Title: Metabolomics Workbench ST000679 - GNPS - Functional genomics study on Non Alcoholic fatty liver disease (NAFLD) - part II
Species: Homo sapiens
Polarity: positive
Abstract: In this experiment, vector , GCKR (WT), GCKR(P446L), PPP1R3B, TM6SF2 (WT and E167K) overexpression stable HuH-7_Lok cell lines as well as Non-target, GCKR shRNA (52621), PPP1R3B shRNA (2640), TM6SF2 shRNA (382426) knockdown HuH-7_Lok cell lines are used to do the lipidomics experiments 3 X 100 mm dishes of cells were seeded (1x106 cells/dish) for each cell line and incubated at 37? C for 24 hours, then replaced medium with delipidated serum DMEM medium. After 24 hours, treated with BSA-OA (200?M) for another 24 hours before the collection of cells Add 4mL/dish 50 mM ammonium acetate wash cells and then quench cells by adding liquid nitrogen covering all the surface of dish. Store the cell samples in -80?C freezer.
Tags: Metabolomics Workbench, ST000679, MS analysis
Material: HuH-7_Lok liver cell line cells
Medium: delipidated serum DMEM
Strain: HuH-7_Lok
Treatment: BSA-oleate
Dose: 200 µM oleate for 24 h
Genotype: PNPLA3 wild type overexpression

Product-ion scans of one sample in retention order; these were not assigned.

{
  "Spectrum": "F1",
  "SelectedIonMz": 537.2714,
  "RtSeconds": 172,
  "mz": [537.2706, 477.2524, 403.2126, 213.0065],
  "intensity": [0.47, 1.00, 0.24, 0.06]
}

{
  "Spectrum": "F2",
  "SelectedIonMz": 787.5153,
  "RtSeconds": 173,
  "mz": [787.5128, 751.5416, 727.5159, 714.4528, 659.5021, 659.4817, 431.2204, 395.2497, 321.2127, 184.0739],
  "intensity": [1.00, 0.04, 0.04, 0.04, 0.02, 0.05, 0.11, 0.12, 0.17, 0.02]
}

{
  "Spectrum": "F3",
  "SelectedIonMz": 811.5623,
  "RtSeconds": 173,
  "mz": [811.5599, 751.5463, 659.4919, 455.2671, 395.2462, 321.2105],
  "intensity": [1.00, 0.11, 0.11, 0.78, 0.24, 0.26]
}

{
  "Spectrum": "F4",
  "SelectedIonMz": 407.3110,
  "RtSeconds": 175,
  "mz": [407.3119, 389.3142, 372.3119, 348.1994, 347.2772, 347.2262, 338.9723, 301.1405, 266.1726, 129.1025],
  "intensity": [1.00, 0.05, 0.05, 0.06, 0.05, 0.22, 0.05, 0.03, 0.06, 0.08]
}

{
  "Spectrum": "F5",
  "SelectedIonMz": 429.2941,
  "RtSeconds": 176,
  "mz": [429.3000, 412.3982, 412.3884, 412.3412, 393.3508, 371.3359, 369.2330, 340.3041, 295.1920, 59.0630],
  "intensity": [1.00, 0.04, 0.03, 0.04, 0.02, 0.02, 0.02, 0.03, 0.03, 0.05]
}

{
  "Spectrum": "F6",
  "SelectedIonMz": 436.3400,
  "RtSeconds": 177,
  "mz": [419.3693, 401.3365, 391.2842, 377.1251, 335.2263, 261.1563, 261.0424, 223.1152, 149.0233, 133.0836],
  "intensity": [0.35, 0.43, 0.49, 1.00, 0.93, 0.41, 0.69, 0.62, 0.98, 0.37]
}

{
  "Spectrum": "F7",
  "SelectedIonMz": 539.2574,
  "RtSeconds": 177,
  "mz": [539.2541, 483.1907, 479.2523, 477.2514, 253.1180, 231.0813, 175.0137, 159.0807, 131.0470, 107.0502],
  "intensity": [1.00, 0.10, 0.05, 0.06, 0.04, 0.04, 0.06, 0.27, 0.03, 0.03]
}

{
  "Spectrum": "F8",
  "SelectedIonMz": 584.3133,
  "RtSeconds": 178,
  "mz": [584.3123, 539.2574, 539.2347, 371.2352, 371.2096, 369.3611, 301.1448, 231.0752, 175.0105, 159.0805],
  "intensity": [1.00, 0.80, 0.13, 0.07, 0.10, 0.07, 0.10, 0.16, 0.05, 0.20]
}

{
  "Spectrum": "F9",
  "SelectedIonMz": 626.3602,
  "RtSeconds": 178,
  "mz": [626.3601, 609.3250, 566.2926, 566.2103, 311.3015, 184.0752, 104.1052, 88.1124],
  "intensity": [1.00, 0.02, 0.02, 0.01, 0.01, 0.03, 0.01, 0.17]
}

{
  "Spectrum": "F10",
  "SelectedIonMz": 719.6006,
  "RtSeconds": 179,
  "mz": [719.6096, 701.4559, 604.5330, 363.3066, 362.3077],
  "intensity": [0.21, 0.04, 0.09, 1.00, 0.05]
}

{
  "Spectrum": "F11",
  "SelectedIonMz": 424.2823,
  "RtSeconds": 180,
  "mz": [424.2817, 422.2718, 407.3236, 378.2713, 266.1563, 239.1481, 237.1492, 236.1402, 222.1261, 96.9925],
  "intensity": [1.00, 0.10, 0.05, 0.02, 0.07, 0.02, 0.27, 0.02, 0.02, 0.02]
}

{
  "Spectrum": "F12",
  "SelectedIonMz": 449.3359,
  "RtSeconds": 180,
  "mz": [449.3386, 414.3536, 414.3390, 386.3652, 386.3490, 362.2591, 174.1425, 171.1158, 167.1513, 59.0632],
  "intensity": [1.00, 0.16, 0.05, 0.03, 0.10, 0.06, 0.03, 0.05, 0.03, 0.55]
}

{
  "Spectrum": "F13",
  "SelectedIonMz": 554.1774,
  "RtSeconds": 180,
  "mz": [554.1747, 537.4327, 537.1436, 420.1864, 371.1013, 355.0710, 281.0524, 267.0026, 223.0641, 207.0329],
  "intensity": [0.30, 0.16, 0.09, 0.08, 1.00, 0.70, 0.19, 0.20, 0.25, 0.15]
}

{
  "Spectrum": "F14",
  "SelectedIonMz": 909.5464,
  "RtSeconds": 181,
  "mz": [553.2581],
  "intensity": [1.00]
}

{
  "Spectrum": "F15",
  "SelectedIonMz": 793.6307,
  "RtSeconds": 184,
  "mz": [793.6193, 408.3079, 406.2940, 362.3047, 266.1720, 250.1753, 221.1738],
  "intensity": [0.62, 1.00, 0.08, 0.11, 0.11, 0.23, 0.22]
}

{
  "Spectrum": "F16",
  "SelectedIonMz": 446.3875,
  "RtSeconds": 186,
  "mz": [446.3892, 429.3261, 411.3145, 405.3217, 373.2406, 341.1544, 301.1403, 60.0775, 60.0647, 59.0622],
  "intensity": [1.00, 0.03, 0.08, 0.08, 0.05, 0.03, 0.03, 0.02, 0.05, 0.21]
}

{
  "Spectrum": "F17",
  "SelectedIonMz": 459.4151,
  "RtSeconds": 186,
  "mz": [459.4127, 424.3345, 347.2267, 325.2071, 325.1867, 301.1400, 81.0658, 74.0970, 59.0629],
  "intensity": [1.00, 0.06, 0.07, 0.05, 0.05, 0.48, 0.03, 0.28, 0.06]
}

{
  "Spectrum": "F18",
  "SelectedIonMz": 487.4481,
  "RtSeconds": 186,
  "mz": [487.4454, 427.2886, 405.2955, 367.2605, 329.2513, 209.0766, 177.1286, 102.1297, 100.1167, 59.0611],
  "intensity": [1.00, 0.38, 0.62, 0.08, 0.08, 0.08, 0.08, 0.70, 0.07, 0.14]
}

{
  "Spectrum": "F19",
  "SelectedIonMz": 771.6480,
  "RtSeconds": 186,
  "mz": [771.6557, 630.4844, 490.2457, 427.2687, 413.2462, 244.2186, 244.1896, 226.1754, 209.1572, 173.1274],
  "intensity": [1.00, 0.44, 0.29, 0.36, 0.71, 0.27, 0.75, 0.26, 0.19, 0.17]
}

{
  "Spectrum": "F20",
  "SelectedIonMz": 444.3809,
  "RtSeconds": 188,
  "mz": [444.3789, 427.3398, 384.2599, 310.2133, 309.2139, 59.0624],
  "intensity": [1.00, 0.02, 0.03, 0.12, 0.04, 0.38]
}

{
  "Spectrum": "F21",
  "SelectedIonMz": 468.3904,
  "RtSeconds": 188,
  "mz": [468.3905, 451.4032, 451.3742, 451.3546, 433.3302, 427.3091, 367.2820, 309.2206, 283.1736, 133.0855],
  "intensity": [1.00, 0.08, 0.07, 0.14, 0.06, 0.06, 0.16, 0.06, 0.22, 0.07]
}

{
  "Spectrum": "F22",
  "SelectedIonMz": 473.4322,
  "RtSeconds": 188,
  "mz": [473.4259, 456.2924, 420.2128, 413.2639, 340.3158, 301.1445, 195.0632, 88.1116, 88.0747, 59.0615],
  "intensity": [1.00, 0.05, 0.06, 0.21, 0.09, 0.16, 0.08, 0.88, 0.07, 0.71]
}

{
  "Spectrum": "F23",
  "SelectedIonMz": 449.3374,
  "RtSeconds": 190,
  "mz": [449.3368, 389.2626, 367.2831, 315.2224, 104.9924, 59.0626],
  "intensity": [0.98, 0.32, 1.00, 0.05, 0.08, 0.35]
}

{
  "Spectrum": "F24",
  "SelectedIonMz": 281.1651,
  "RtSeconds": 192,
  "mz": [281.1649, 207.0898, 206.0917, 151.0278, 150.0262, 149.0228, 122.0330, 121.0288],
  "intensity": [0.23, 0.17, 0.08, 1.00, 0.82, 0.55, 0.05, 0.04]
}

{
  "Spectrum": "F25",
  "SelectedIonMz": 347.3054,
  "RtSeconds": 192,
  "mz": [330.0064, 329.2986, 329.2398, 327.2854, 273.2790, 255.2543, 97.1047, 81.0731, 69.0446, 59.0628],
  "intensity": [0.12, 1.00, 0.08, 0.12, 0.07, 0.17, 0.10, 0.11, 0.08, 0.08]
}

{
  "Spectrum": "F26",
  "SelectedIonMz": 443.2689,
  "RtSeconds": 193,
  "mz": [443.2666, 383.2494, 323.2251, 309.2094],
  "intensity": [0.73, 0.30, 1.00, 0.57]
}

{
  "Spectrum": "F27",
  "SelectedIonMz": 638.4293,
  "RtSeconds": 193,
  "mz": [638.4281, 621.3058, 603.5635, 603.5410, 582.2519, 581.2596, 526.1819, 525.1827, 339.2923, 59.0620],
  "intensity": [1.00, 0.11, 0.03, 0.04, 0.21, 0.03, 0.02, 0.03, 0.08, 0.14]
}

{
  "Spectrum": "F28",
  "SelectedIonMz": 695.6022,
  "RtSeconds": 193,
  "mz": [695.6063, 580.5308, 351.3083, 350.3085],
  "intensity": [0.30, 0.04, 1.00, 0.05]
}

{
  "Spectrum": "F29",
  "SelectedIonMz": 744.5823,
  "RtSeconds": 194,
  "mz": [744.5833, 727.5627, 727.5301, 727.4256, 684.4290, 681.4156, 629.5570, 603.5379, 400.3327, 184.0694],
  "intensity": [1.00, 0.09, 0.04, 0.03, 0.04, 0.02, 0.03, 0.07, 0.04, 0.04]
}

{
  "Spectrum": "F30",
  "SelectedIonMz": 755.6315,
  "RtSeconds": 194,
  "mz": [755.6276, 738.4045, 737.4811, 696.4189, 695.5242, 695.4943, 411.2538, 409.3087, 408.3203, 59.0633],
  "intensity": [1.00, 0.02, 0.05, 0.03, 0.05, 0.03, 0.13, 0.02, 0.02, 0.08]
}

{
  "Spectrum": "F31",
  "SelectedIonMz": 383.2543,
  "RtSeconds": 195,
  "mz": [383.2539, 365.3097, 323.2253, 301.1417, 291.2678],
  "intensity": [0.49, 0.05, 1.00, 0.07, 0.07]
}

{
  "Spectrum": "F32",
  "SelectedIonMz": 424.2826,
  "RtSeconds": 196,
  "mz": [424.2792, 383.2465, 323.2254, 266.1499, 237.1482],
  "intensity": [0.65, 0.13, 1.00, 0.06, 0.30]
}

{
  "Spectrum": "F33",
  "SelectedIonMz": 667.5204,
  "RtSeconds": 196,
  "mz": [667.5167, 607.5004, 383.2458, 323.2263, 309.2087],
  "intensity": [1.00, 0.31, 0.05, 0.25, 0.13]
}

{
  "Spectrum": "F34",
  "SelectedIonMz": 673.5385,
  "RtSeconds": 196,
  "mz": [673.5342, 613.5074, 367.2818, 329.2425],
  "intensity": [0.81, 0.30, 0.20, 1.00]
}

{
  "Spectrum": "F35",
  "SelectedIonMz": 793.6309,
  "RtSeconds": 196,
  "mz": [793.6262, 408.3083, 362.3018, 294.1676, 266.1708, 250.1782, 249.1701, 221.1744, 220.1655],
  "intensity": [0.79, 1.00, 0.18, 0.05, 0.15, 0.35, 0.05, 0.44, 0.06]
}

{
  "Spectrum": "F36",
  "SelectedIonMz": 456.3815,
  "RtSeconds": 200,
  "mz": [439.3283, 439.2662, 421.3335, 415.2737, 414.2688, 396.2802, 355.2224, 344.9366, 71.0749, 71.0625],
  "intensity": [0.10, 0.18, 0.27, 1.00, 0.27, 0.11, 0.09, 0.09, 0.09, 0.40]
}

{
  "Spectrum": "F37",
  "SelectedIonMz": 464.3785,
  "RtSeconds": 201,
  "mz": [447.1029, 431.0958, 423.3417, 423.3125, 405.2337, 341.0163, 297.2807, 223.0629, 184.0737, 74.0973],
  "intensity": [0.48, 0.22, 0.19, 0.19, 0.17, 0.14, 0.18, 0.28, 0.27, 1.00]
}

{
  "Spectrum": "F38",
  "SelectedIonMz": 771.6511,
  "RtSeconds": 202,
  "mz": [754.4227, 754.3924, 753.4755, 727.5273, 711.4796, 630.5566, 413.2737, 386.3173, 228.1882, 184.0728],
  "intensity": [0.60, 0.43, 0.86, 0.32, 0.92, 0.35, 1.00, 0.32, 0.46, 0.36]
}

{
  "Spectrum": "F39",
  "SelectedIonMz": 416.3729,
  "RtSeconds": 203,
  "mz": [416.3683, 399.3119, 381.2997, 339.2867, 117.0533],
  "intensity": [0.43, 0.11, 1.00, 0.35, 0.12]
}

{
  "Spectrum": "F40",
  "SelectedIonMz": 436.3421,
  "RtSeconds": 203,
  "mz": [436.3452, 391.2867, 377.1331, 279.1563, 261.1460, 261.0437, 167.0334, 149.0222, 113.1318],
  "intensity": [1.00, 0.62, 0.05, 0.07, 0.04, 0.04, 0.08, 0.47, 0.03]
}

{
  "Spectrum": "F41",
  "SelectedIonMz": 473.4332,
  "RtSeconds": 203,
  "mz": [473.4340, 415.2792, 413.2669, 353.2231, 338.1904, 337.1812, 301.1365, 102.1255, 88.1127, 59.0631],
  "intensity": [0.19, 0.19, 1.00, 0.13, 0.07, 0.14, 0.11, 0.08, 0.51, 0.45]
}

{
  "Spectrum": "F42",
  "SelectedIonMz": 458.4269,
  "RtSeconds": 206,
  "mz": [458.4290, 441.3644, 441.3305, 423.3671, 423.3090, 398.2945, 315.1823, 217.1941, 88.1127, 59.0620],
  "intensity": [1.00, 0.04, 0.14, 0.24, 0.04, 0.15, 0.09, 0.04, 0.34, 0.10]
}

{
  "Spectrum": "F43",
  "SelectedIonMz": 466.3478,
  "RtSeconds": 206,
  "mz": [449.3731, 425.3396, 417.3464, 408.3126, 408.2926, 406.2408, 399.3230, 365.2285, 365.2094, 59.0629],
  "intensity": [0.29, 0.35, 0.35, 0.27, 0.40, 0.75, 0.20, 0.19, 0.32, 1.00]
}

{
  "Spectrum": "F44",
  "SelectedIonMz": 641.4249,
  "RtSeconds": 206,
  "mz": [624.4108, 581.2068, 301.1370, 219.1736],
  "intensity": [0.05, 0.05, 0.06, 1.00]
}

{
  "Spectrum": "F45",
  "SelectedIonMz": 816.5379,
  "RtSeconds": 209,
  "mz": [816.5472, 798.5302, 780.5234, 675.5120, 657.5082, 639.4988, 613.4841, 414.2621, 339.2881, 184.0718],
  "intensity": [1.00, 0.26, 0.06, 0.04, 0.09, 0.03, 0.01, 0.02, 0.04, 0.04]
}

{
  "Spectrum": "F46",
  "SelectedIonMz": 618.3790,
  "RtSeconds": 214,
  "mz": [618.3862, 601.3868, 573.3129, 558.3796, 558.3453, 517.3347, 517.3178, 477.3600, 339.1795, 88.1124],
  "intensity": [1.00, 0.01, 0.01, 0.02, 0.01, 0.01, 0.01, 0.01, 0.01, 0.13]
}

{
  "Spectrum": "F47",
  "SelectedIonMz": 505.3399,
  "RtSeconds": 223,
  "mz": [505.3372, 496.8788, 488.3651, 362.2129, 221.1399, 177.1111, 133.0858, 115.0849, 89.0680, 59.0634],
  "intensity": [1.00, 0.21, 0.05, 0.03, 0.06, 0.05, 0.04, 0.03, 0.02, 0.16]
}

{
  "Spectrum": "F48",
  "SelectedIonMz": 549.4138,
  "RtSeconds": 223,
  "mz": [549.4156, 540.9265, 540.9065, 532.2682, 489.2605, 489.2369, 317.1174, 317.1066, 204.9795, 133.0845],
  "intensity": [1.00, 0.05, 0.20, 0.08, 0.31, 0.10, 0.13, 0.10, 0.11, 0.05]
}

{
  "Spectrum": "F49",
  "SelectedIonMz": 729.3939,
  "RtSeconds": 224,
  "mz": [729.3902, 669.4470, 667.2030, 667.1429, 588.4365, 476.2692, 402.3491, 328.8867, 219.1701, 59.0638],
  "intensity": [1.00, 0.04, 0.04, 0.06, 0.06, 0.23, 0.03, 0.06, 0.07, 0.04]
}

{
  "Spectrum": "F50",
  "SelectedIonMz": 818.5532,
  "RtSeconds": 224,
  "mz": [818.5546, 800.5445, 782.5398, 764.5170, 677.4885, 659.5252, 641.5215, 615.5186, 401.3325, 339.2917],
  "intensity": [1.00, 0.36, 0.09, 0.04, 0.04, 0.11, 0.07, 0.04, 0.10, 0.04]
}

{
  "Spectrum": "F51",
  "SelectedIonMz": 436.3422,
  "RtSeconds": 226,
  "mz": [436.3414, 419.3873, 391.2841, 377.1314, 279.1602, 261.1454, 167.0323, 149.0225],
  "intensity": [1.00, 0.03, 0.64, 0.03, 0.08, 0.03, 0.12, 0.51]
}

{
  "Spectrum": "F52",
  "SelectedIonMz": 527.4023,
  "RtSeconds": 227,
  "mz": [527.3996, 518.9167, 518.8952, 518.8785, 467.3328, 384.2404, 381.3409, 360.2446, 177.1167, 133.0849],
  "intensity": [1.00, 0.05, 0.06, 0.13, 0.06, 0.05, 0.12, 0.03, 0.04, 0.08]
}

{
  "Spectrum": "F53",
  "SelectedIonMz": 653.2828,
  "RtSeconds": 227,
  "mz": [653.2830, 636.3496, 636.2962, 617.2737, 597.2422, 597.2067, 593.3579, 593.1585, 580.2836, 541.1624],
  "intensity": [1.00, 0.06, 0.09, 0.04, 0.08, 0.10, 0.05, 0.05, 0.02, 0.24]
}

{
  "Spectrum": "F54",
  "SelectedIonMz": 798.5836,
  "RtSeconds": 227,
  "mz": [798.5856, 780.5039, 413.2684, 408.3133, 391.2848, 279.1628, 167.0344, 149.0222],
  "intensity": [0.13, 0.04, 0.05, 0.05, 1.00, 0.08, 0.06, 0.15]
}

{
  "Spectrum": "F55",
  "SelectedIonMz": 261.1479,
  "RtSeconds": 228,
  "mz": [201.0585, 160.0392, 160.0031, 159.0342, 158.9949, 141.0375, 141.0054, 139.9995, 99.9791, 98.9754],
  "intensity": [0.19, 0.16, 0.11, 0.17, 0.31, 0.10, 0.34, 0.28, 0.31, 1.00]
}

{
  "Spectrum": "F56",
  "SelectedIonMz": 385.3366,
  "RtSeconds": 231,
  "mz": [367.3307, 293.2801, 275.2781, 255.2041, 219.2083, 213.1605, 199.1504, 173.1315, 159.1182, 135.1204],
  "intensity": [1.00, 0.26, 0.09, 0.10, 0.08, 0.10, 0.11, 0.08, 0.22, 0.08]
}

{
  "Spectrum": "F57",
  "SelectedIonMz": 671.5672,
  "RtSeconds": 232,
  "mz": [671.5707, 654.2861, 598.2250, 595.5025, 444.3762, 437.3826, 393.2973, 301.1354, 286.2480, 59.0619],
  "intensity": [1.00, 0.30, 0.11, 0.08, 0.05, 0.05, 0.68, 0.13, 0.13, 0.05]
}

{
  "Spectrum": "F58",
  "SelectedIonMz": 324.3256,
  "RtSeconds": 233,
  "mz": [324.3282, 307.1717, 282.1917, 282.1802, 279.1600, 223.1169, 205.0881, 198.1270, 149.0230, 139.0191],
  "intensity": [1.00, 0.04, 0.03, 0.03, 0.26, 0.04, 0.16, 0.02, 0.33, 0.02]
}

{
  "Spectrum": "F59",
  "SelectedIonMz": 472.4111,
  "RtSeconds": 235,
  "mz": [472.4106, 455.3269, 437.3750, 414.2769, 414.2592, 413.2686, 412.2831, 369.3593, 102.1294, 59.0629],
  "intensity": [1.00, 0.02, 0.06, 0.15, 0.09, 0.38, 0.04, 0.04, 0.06, 0.28]
}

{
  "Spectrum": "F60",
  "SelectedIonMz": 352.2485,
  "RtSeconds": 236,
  "mz": [352.2476, 335.2995, 335.2750, 317.2097, 279.0959, 265.2290, 74.0981],
  "intensity": [0.76, 0.15, 0.05, 0.05, 0.07, 0.04, 1.00]
}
